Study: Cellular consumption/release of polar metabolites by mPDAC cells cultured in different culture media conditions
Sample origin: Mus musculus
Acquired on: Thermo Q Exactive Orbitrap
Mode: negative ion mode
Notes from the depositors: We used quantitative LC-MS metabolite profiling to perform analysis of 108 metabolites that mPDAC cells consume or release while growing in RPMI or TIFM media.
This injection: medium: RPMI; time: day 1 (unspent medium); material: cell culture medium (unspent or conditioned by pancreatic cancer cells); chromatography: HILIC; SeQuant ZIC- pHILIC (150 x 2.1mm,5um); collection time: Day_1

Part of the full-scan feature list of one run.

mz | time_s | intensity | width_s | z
638.236 | 918 | 3.0e4 | 13 | -
159.501 | 918 | 1.8e4 | 64 | -
159.558 | 919 | 3.8e4 | 28 | -
94.978 | 920 | 9.1e4 | 24 | -
118.928 | 920 | 7.2e4 | 40 | -
194.898 | 920 | 4.7e4 | 42 | -
164.036 | 920 | 2.1e4 | 16 | -
200.953 | 920 | 2.0e4 | 40 | -
121.042 | 920 | 1.9e4 | 14 | -
446.851 | 921 | 3.6e4 | 47 | 1
197.905 | 921 | 3.4e4 | 47 | -
424.071 | 921 | 2.9e4 | 7 | -
118.934 | 921 | 2.3e4 | 44 | -
94.994 | 922 | 1.8e5 | 19 | -
94.989 | 922 | 4.0e4 | 23 | -
865.189 | 922 | 2.0e4 | 25 | -
94.972 | 924 | 4.7e4 | 8 | -
291.896 | 924 | 4.2e4 | 49 | -
335.065 | 925 | 2.1e4 | 10 | -
193.912 | 926 | 2.2e4 | 34 | -
274.882 | 927 | 1.2e5 | 55 | -
112.938 | 927 | 6.4e4 | 8 | -
104.004 | 927 | 4.0e4 | 83 | -
176.896 | 927 | 3.4e4 | 46 | -
260.930 | 927 | 1.9e4 | 36 | -
115.004 | 929 | 4.5e4 | 14 | -
140.073 | 929 | 2.0e4 | 66 | -
312.852 | 929 | 1.9e4 | 67 | -
141.020 | 929 | 1.8e4 | 49 | -
638.229 | 930 | 3.6e4 | 17 | -
94.994 | 931 | 1.7e5 | 11 | -
112.938 | 931 | 7.7e4 | 10 | -
348.869 | 931 | 1.9e4 | 35 | -
335.087 | 931 | 1.9e4 | 7 | -
224.917 | 932 | 2.3e4 | 57 | -
553.922 | 933 | 2.5e4 | 8 | -
210.902 | 935 | 2.1e4 | 23 | -
172.967 | 936 | 4.7e4 | 22 | -
429.841 | 936 | 2.5e4 | 30 | -
350.361 | 937 | 2.3e4 | 64 | -
94.972 | 938 | 3.5e4 | 6 | -
335.070 | 938 | 2.2e4 | 7 | -
133.925 | 939 | 2.3e4 | 65 | -
420.857 | 941 | 2.6e4 | 13 | -
158.945 | 941 | 2.0e4 | 66 | -
277.933 | 943 | 2.4e4 | 83 | -
159.562 | 945 | 3.8e4 | 18 | -
523.381 | 948 | 2.1e4 | 34 | -
662.404 | 949 | 2.1e4 | 23 | -
376.863 | 949 | 1.9e4 | 19 | -
275.882 | 950 | 1.9e4 | 7 | -
260.875 | 952 | 3.7e4 | 18 | -
158.927 | 953 | 2.1e4 | 13 | -
564.859 | 953 | 1.9e4 | 21 | -
338.898 | 953 | 1.8e4 | 10 | -
238.893 | 954 | 1.9e5 | 21 | -
553.923 | 954 | 2.0e4 | 7 | -
499.153 | 954 | 1.9e4 | 38 | -
318.861 | 955 | 4.9e4 | 16 | -
172.951 | 955 | 4.7e4 | 35 | -
194.898 | 955 | 2.5e4 | 10 | -
463.843 | 956 | 2.5e4 | 9 | -
668.019 | 956 | 2.3e4 | 12 | -
118.943 | 956 | 2.0e4 | 16 | -
115.004 | 958 | 4.0e4 | 15 | -
174.948 | 958 | 3.2e4 | 27 | -
262.955 | 958 | 2.2e4 | 18 | -
523.372 | 958 | 2.0e4 | 36 | -
137.941 | 959 | 4.1e4 | 39 | -
486.880 | 959 | 3.8e4 | 27 | -
164.037 | 959 | 1.9e4 | 27 | -
340.938 | 960 | 1.9e4 | 12 | -
553.889 | 961 | 2.1e4 | 10 | -
350.358 | 961 | 1.9e4 | 28 | -
134.962 | 961 | 1.8e4 | 29 | -
115.922 | 962 | 2.1e4 | 38 | -
172.953 | 964 | 4.1e4 | 12 | -
398.828 | 965 | 2.4e4 | 24 | -
94.972 | 966 | 4.2e4 | 13 | -
257.926 | 969 | 1.8e4 | 35 | -
172.967 | 970 | 3.5e4 | 6 | -
424.106 | 970 | 2.5e4 | 9 | -
172.953 | 971 | 4.2e4 | 5 | -
138.020 | 971 | 2.7e4 | 15 | -
464.166 | 971 | 2.0e4 | 13 | -
194.898 | 971 | 1.9e4 | 22 | -
340.960 | 971 | 1.9e4 | 13 | -
865.180 | 972 | 2.4e4 | 21 | -
335.058 | 978 | 2.1e4 | 9 | -
638.229 | 980 | 3.0e4 | 13 | -
159.615 | 980 | 1.9e4 | 11 | -
446.852 | 983 | 2.5e4 | 9 | -
166.959 | 986 | 8.3e4 | 100 | -
